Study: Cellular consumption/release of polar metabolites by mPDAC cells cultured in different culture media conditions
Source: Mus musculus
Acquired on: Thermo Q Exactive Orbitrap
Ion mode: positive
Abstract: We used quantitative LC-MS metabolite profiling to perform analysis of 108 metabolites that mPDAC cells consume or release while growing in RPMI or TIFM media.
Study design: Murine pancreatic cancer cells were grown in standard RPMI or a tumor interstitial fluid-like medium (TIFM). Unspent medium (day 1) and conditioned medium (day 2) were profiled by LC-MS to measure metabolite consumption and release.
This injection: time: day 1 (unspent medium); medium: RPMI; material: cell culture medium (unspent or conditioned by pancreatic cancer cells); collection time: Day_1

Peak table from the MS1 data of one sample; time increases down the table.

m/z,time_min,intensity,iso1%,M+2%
161.097,1.20,7.5e4,-,-
340.349,1.30,6.3e4,-,-
171.186,1.40,7.7e4,-,-
146.981,1.52,2.5e5,-,-
144.983,1.54,6.1e5,-,-
354.337,1.66,2.3e5,-,-
157.170,1.68,2.4e5,11,-
104.107,1.70,4.6e4,-,-
591.497,1.76,4.4e5,-,-
424.090,1.78,5.0e5,-,-
846.683,1.78,4.6e5,-,-
921.712,1.78,2.9e5,-,-
75.719,1.78,2.4e5,-,-
621.311,1.80,6.6e5,-,-
72.701,1.80,2.9e5,-,-
828.669,1.82,6.9e5,-,-
646.662,1.82,5.9e5,-,-
668.638,1.82,5.5e5,-,-
670.309,1.82,5.2e5,-,-
294.445,1.82,4.6e5,-,-
86.850,1.82,3.8e5,-,-
87.298,1.82,3.8e5,-,-
128.710,1.82,3.7e5,-,-
899.614,1.82,3.1e5,-,-
88.631,1.82,3.0e5,-,-
515.415,1.84,6.8e5,-,-
745.647,1.84,6.5e5,-,-
502.318,1.84,5.8e5,-,-
787.604,1.84,5.6e5,-,-
806.664,1.84,4.9e5,-,-
746.599,1.84,4.7e5,-,-
72.814,1.84,4.7e5,-,-
86.626,1.84,4.6e5,-,-
793.630,1.84,4.5e5,-,-
504.381,1.84,4.3e5,-,-
250.889,1.84,4.3e5,-,-
75.719,1.84,4.2e5,-,-
388.342,1.84,4.1e5,-,-
146.713,1.84,3.6e5,-,-
70.493,1.84,3.1e5,-,-
458.421,1.86,6.6e5,-,-
149.024,1.86,6.6e5,-,-
647.459,1.86,6.5e5,-,-
88.519,1.86,6.2e5,-,-
676.699,1.86,5.8e5,-,-
91.407,1.86,5.6e5,-,-
159.502,1.86,5.3e5,-,-
244.191,1.86,5.1e5,-,-
341.306,1.86,5.0e5,-,-
76.174,1.86,4.9e5,-,-
159.621,1.86,4.5e5,-,-
271.362,1.86,4.4e5,-,-
830.685,1.86,4.3e5,-,-
88.631,1.86,4.1e5,-,-
833.682,1.86,3.9e5,-,-
287.220,1.86,3.8e5,-,-
90.188,1.86,3.5e5,-,-
138.069,1.86,3.5e5,-,-
152.945,1.86,3.4e5,-,-
144.157,1.86,3.2e5,-,-
776.627,1.86,3.1e5,-,-
108.151,1.86,3.1e5,-,-
817.745,1.86,2.8e5,-,-
329.139,1.86,2.8e5,-,-
854.740,1.88,6.6e5,75,-
487.405,1.88,6.6e5,-,-
644.646,1.88,5.8e5,-,-
560.417,1.88,5.8e5,-,-
832.763,1.88,5.6e5,-,-
206.175,1.88,5.6e5,-,-
82.625,1.88,5.0e5,-,-
395.815,1.88,4.9e5,-,-
91.520,1.88,4.4e5,-,-
706.591,1.88,4.3e5,-,-
90.412,1.88,4.1e5,-,-
97.533,1.88,3.9e5,-,-
437.020,1.88,3.8e5,-,-
94.785,1.88,3.8e5,-,-
98.830,1.88,3.7e5,-,-
804.680,1.88,3.7e5,-,-
657.341,1.88,3.7e5,-,-
93.019,1.88,3.5e5,-,-
893.692,1.88,3.4e5,-,-
688.074,1.88,3.4e5,-,-
88.855,1.88,3.4e5,-,-
75.385,1.88,3.1e5,-,-
761.220,1.88,3.1e5,-,-
422.289,1.88,2.7e5,-,-
784.584,1.90,6.6e5,71,-
748.595,1.90,6.5e5,-,-
792.754,1.90,6.4e5,-,-
523.467,1.90,6.2e5,-,-
464.335,1.90,6.2e5,-,-
858.770,1.90,6.2e5,-,-
335.106,1.90,6.0e5,-,-
838.631,1.90,6.0e5,-,-
159.617,1.90,5.7e5,-,-
548.302,1.90,5.5e5,-,-
784.723,1.90,5.3e5,-,-
408.369,1.90,5.3e5,-,-
767.654,1.90,4.9e5,-,-
184.730,1.90,4.8e5,-,-
469.809,1.90,4.7e5,-,-
216.328,1.90,4.5e5,-,-
224.328,1.90,4.3e5,-,-
604.443,1.90,4.3e5,-,-
925.743,1.90,4.3e5,-,-
91.743,1.90,4.2e5,-,-
70.925,1.90,4.2e5,-,-
245.196,1.90,4.1e5,-,-
221.041,1.90,4.0e5,-,-
162.562,1.90,3.9e5,-,-
92.304,1.90,3.7e5,-,-
104.427,1.90,3.6e5,-,-
197.556,1.90,3.5e5,-,-
312.403,1.90,3.4e5,-,-
176.484,1.90,2.8e5,-,-
79.115,1.90,2.8e5,-,-
668.282,1.92,6.6e5,-,-
464.312,1.92,6.5e5,-,-
707.598,1.92,6.0e5,-,-
516.390,1.92,6.0e5,-,-
341.067,1.92,5.9e5,-,-
350.417,1.92,5.3e5,-,-
753.778,1.92,5.2e5,-,-
835.604,1.92,5.1e5,-,-
167.066,1.92,4.8e5,-,-
923.727,1.92,4.7e5,-,-
91.297,1.92,4.6e5,-,-
341.053,1.92,4.5e5,-,-
301.948,1.92,4.3e5,-,-
806.569,1.92,4.1e5,-,-
86.626,1.92,4.0e5,-,-
232.649,1.92,3.9e5,-,-
373.311,1.92,3.9e5,-,-
85.222,1.92,3.5e5,-,-
79.622,1.92,3.5e5,-,-
237.908,1.92,3.3e5,-,-
115.618,1.92,3.1e5,-,-
91.296,1.92,2.8e5,-,-
337.315,1.94,5.5e5,-,-
662.497,1.94,5.1e5,-,-
819.676,1.94,4.7e5,-,-
256.783,1.94,4.3e5,-,-
133.073,1.94,4.1e5,-,-
301.952,1.94,3.9e5,-,-
85.228,1.94,3.9e5,-,-
107.608,1.94,3.9e5,-,-
91.969,1.94,3.8e5,-,-
136.105,1.94,3.8e5,-,-
264.963,1.94,3.7e5,-,-
211.764,1.94,3.6e5,-,-
397.294,1.94,3.5e5,-,-
81.562,1.94,3.3e5,-,-
74.540,1.94,3.3e5,-,-
179.950,1.94,3.2e5,-,-
115.972,1.94,3.2e5,-,-
789.619,1.96,6.5e5,-,-
92.079,1.96,4.9e5,-,-
384.583,1.96,4.4e5,-,-
294.448,1.96,4.3e5,-,-
119.329,1.96,4.3e5,-,-
92.482,1.96,4.3e5,-,-
88.741,1.96,4.2e5,-,-
135.081,1.96,4.2e5,-,-
424.011,1.96,4.2e5,-,-
79.288,1.96,4.0e5,-,-
221.039,1.96,3.9e5,-,-
165.625,1.96,3.9e5,-,-
586.863,1.96,3.8e5,-,-
319.285,1.96,3.5e5,-,-
109.809,1.96,3.5e5,-,-
149.337,1.96,3.4e5,-,-
70.494,1.96,3.3e5,-,-
173.116,1.96,3.3e5,-,-
411.563,1.96,3.2e5,-,-
83.960,1.96,3.2e5,-,-
188.445,1.96,3.1e5,-,-
90.043,1.96,3.1e5,-,-
427.304,1.98,6.7e5,-,-
837.620,1.98,6.4e5,-,-
894.701,1.98,6.4e5,-,-
771.504,1.98,6.2e5,-,-
615.575,1.98,6.1e5,-,-
523.457,1.98,5.7e5,-,-
455.415,1.98,4.9e5,-,-
356.353,1.98,4.5e5,-,-
421.318,1.98,4.4e5,-,-
669.548,1.98,4.1e5,-,-
175.095,1.98,4.0e5,-,-
168.776,1.98,3.9e5,-,-
99.431,1.98,3.7e5,-,-
982.277,1.98,3.6e5,-,-
327.254,1.98,3.2e5,-,-
402.339,2.00,6.7e5,-,-
275.259,2.00,6.4e5,-,-
690.533,2.00,6.3e5,-,-
680.573,2.00,6.1e5,-,-
526.433,2.00,5.7e5,-,-
424.000,2.00,5.4e5,-,-
360.179,2.00,5.1e5,-,-
711.575,2.00,4.9e5,-,-
79.510,2.00,4.6e5,-,-
119.086,2.00,4.2e5,-,-
190.050,2.00,4.2e5,-,-
192.273,2.00,4.2e5,-,-
769.506,2.00,3.9e5,-,-
468.391,2.00,3.9e5,-,-
814.688,2.00,3.8e5,-,-
387.194,2.02,6.2e5,-,-
714.541,2.02,4.5e5,-,-
732.554,2.02,4.4e5,-,-
382.302,2.02,4.2e5,-,-
82.626,2.02,3.5e5,-,-
734.570,2.04,6.2e5,-,-
289.274,2.04,4.3e5,-,-
159.504,2.04,4.0e5,-,-
261.122,2.04,3.9e5,-,-
115.618,2.04,2.7e5,-,-
568.341,2.05,6.1e5,44,-
281.139,2.05,6.0e5,-,-
798.533,2.05,5.2e5,-,-
424.365,2.05,4.5e5,-,-
303.290,2.05,3.7e5,-,-
121.901,2.05,3.1e5,-,-
420.203,2.07,4.4e5,-,-
437.195,2.07,3.9e5,-,-
672.560,2.07,3.9e5,-,-
668.761,2.09,4.7e5,-,-
686.636,2.09,4.5e5,-,-
357.301,2.09,3.9e5,-,-
330.337,2.09,3.8e5,-,-
333.301,2.09,3.2e5,-,-
74.231,2.09,3.2e5,-,-
98.835,2.09,3.0e5,-,-
243.183,2.09,2.9e5,-,-
162.562,2.09,2.8e5,-,-
453.288,2.11,6.1e5,-,-
570.356,2.11,5.1e5,-,-
721.567,2.11,5.1e5,-,-
676.552,2.11,4.1e5,-,-
729.589,2.11,3.2e5,-,-
521.344,2.11,3.0e5,-,-
345.264,2.11,2.8e5,-,-
267.123,2.11,2.7e5,-,-
249.476,2.11,2.0e5,-,-
288.254,2.13,6.5e5,-,-
865.309,2.13,3.6e5,-,-
294.228,2.13,3.5e5,-,-
157.170,2.13,3.3e5,-,-
789.551,2.13,3.3e5,-,-
450.353,2.13,3.1e5,-,-
360.319,2.13,2.9e5,-,-
458.235,2.13,2.8e5,-,-
184.732,2.13,2.8e5,-,-
460.270,2.13,2.1e5,-,-
451.289,2.15,6.5e5,-,-
548.445,2.15,3.1e5,-,-
517.332,2.15,2.7e5,-,-
76.508,2.15,2.3e5,-,-
662.519,2.15,2.2e5,-,-
158.611,2.15,2.0e5,-,-
638.246,2.17,4.4e5,-,-
217.108,2.17,3.6e5,-,-
376.176,2.17,2.8e5,-,-
981.280,2.17,2.4e5,-,-
119.086,2.17,2.4e5,-,-
152.945,2.17,1.9e5,-,-
753.793,2.17,1.6e5,-,-
818.580,2.19,6.2e5,-,-
501.371,2.19,4.6e5,-,-
470.297,2.19,4.5e5,-,-
424.000,2.19,2.6e5,-,-
907.262,2.19,2.3e5,-,-
441.338,2.19,1.7e5,-,-
224.329,2.19,1.6e5,-,-
438.437,2.21,3.6e5,-,-
456.447,2.21,3.1e5,-,-
426.271,2.21,3.0e5,-,-
272.186,2.21,2.8e5,-,-
234.134,2.21,2.6e5,-,-
274.085,2.21,2.3e5,-,-
91.521,2.21,1.8e5,-,-
294.445,2.23,2.3e5,-,-
817.583,2.23,2.1e5,-,-
384.580,2.23,1.6e5,-,-
382.244,2.25,4.8e5,-,-
652.544,2.25,4.4e5,-,-
516.303,2.25,4.1e5,-,-
854.583,2.25,2.5e5,-,-
520.422,2.25,1.9e5,-,-
200.165,2.25,1.7e5,-,-
543.410,2.27,2.3e5,-,-
908.259,2.27,2.2e5,-,-
662.500,2.27,2.2e5,-,-
98.823,2.27,1.2e5,-,-
495.329,2.29,3.6e5,-,-
412.255,2.29,2.4e5,-,-
526.379,2.29,2.1e5,-,-
203.148,2.29,1.8e5,-,-
228.124,2.29,1.4e5,-,-
746.597,2.29,9.9e4,-,-
472.276,2.31,5.9e5,-,-
560.328,2.31,2.9e5,-,-
360.062,2.31,2.7e5,-,-
468.309,2.31,2.5e5,-,-
482.325,2.31,2.4e5,-,-
272.259,2.31,2.1e5,-,-
183.102,2.31,1.3e5,-,-
468.390,2.31,1.1e5,-,-
338.218,2.33,4.6e5,-,-
749.593,2.33,2.3e5,-,-
146.118,2.33,2.1e5,-,-
368.229,2.33,1.4e5,-,-
180.102,2.33,1.4e5,-,-
230.248,2.33,1.3e5,-,-
769.670,2.33,1.1e5,-,-
357.280,2.35,4.0e5,-,-
467.349,2.35,1.5e5,-,-
371.228,2.35,1.0e5,-,-
408.311,2.35,9.3e4,-,-
497.366,2.35,8.1e4,-,-
343.296,2.37,5.3e5,-,-
353.049,2.37,2.2e5,-,-
415.283,2.37,1.0e5,-,-
526.433,2.37,9.7e4,-,-
199.170,2.37,8.3e4,-,-
198.186,2.39,1.5e5,-,-
768.632,2.39,1.1e5,-,-
193.144,2.39,1.1e5,-,-
553.913,2.39,9.7e4,-,-
294.192,2.41,3.2e5,-,-
327.202,2.41,2.3e5,-,-
776.623,2.41,1.8e5,-,-
266.174,2.41,1.7e5,-,-
277.165,2.41,1.6e5,-,-
424.087,2.41,1.4e5,-,-
131.163,2.41,8.0e4,-,-
156.139,2.43,5.1e5,-,-
740.605,2.43,2.4e5,59,-
259.155,2.43,2.3e5,-,-
367.197,2.43,1.7e5,-,-
219.143,2.43,1.4e5,-,-
301.119,2.43,1.4e5,-,-
485.272,2.43,1.3e5,-,-
774.596,2.43,1.0e5,-,-
980.279,2.43,1.0e5,-,-
198.113,2.43,1.0e5,-,-
209.154,2.43,9.3e4,-,-
188.485,2.43,8.4e4,-,-
457.241,2.45,2.6e5,-,-
333.145,2.45,2.5e5,-,-
128.107,2.45,2.3e5,-,-
320.367,2.45,2.3e5,-,-
324.202,2.45,2.2e5,-,-
496.364,2.45,2.2e5,-,-
745.560,2.45,1.7e5,-,-
159.562,2.45,1.6e5,-,-
190.144,2.45,1.4e5,-,-
388.343,2.45,6.7e4,-,-
230.176,2.47,3.2e5,-,-
212.165,2.47,3.0e5,-,-
323.170,2.47,2.4e5,-,-
280.176,2.47,1.7e5,-,-
215.128,2.47,1.6e5,-,-
453.345,2.47,1.3e5,-,-
249.135,2.47,1.2e5,-,-
176.071,2.47,1.2e5,-,-
309.182,2.47,1.2e5,-,-
298.348,2.47,1.1e5,-,-
262.145,2.47,1.1e5,-,-
221.170,2.47,8.5e4,-,-
472.442,2.47,7.8e4,-,-
535.218,2.47,7.3e4,-,-
273.092,2.47,6.4e4,-,-
299.150,2.49,5.6e5,20,-
340.197,2.49,4.5e5,-,-
316.176,2.49,3.8e5,-,-
321.132,2.49,2.6e5,-,-
340.260,2.49,2.1e5,-,-
216.160,2.49,1.9e5,-,-
200.146,2.49,1.7e5,-,-
245.139,2.49,1.6e5,-,-
201.113,2.49,1.6e5,-,-
185.093,2.49,1.3e5,-,-
253.155,2.49,1.2e5,-,-
218.139,2.49,1.2e5,-,-
236.167,2.49,1.2e5,-,-
155.107,2.49,1.1e5,-,-
261.132,2.49,1.1e5,-,-
246.171,2.49,1.1e5,-,-
210.088,2.49,1.0e5,-,-
195.088,2.49,1.0e5,-,-
170.118,2.49,9.2e4,-,-
156.102,2.49,8.2e4,-,-
246.134,2.49,6.9e4,-,-
216.124,2.49,6.9e4,-,-
89.060,2.49,6.5e4,-,-
193.157,2.49,6.5e4,-,-
165.114,2.51,4.1e5,-,-
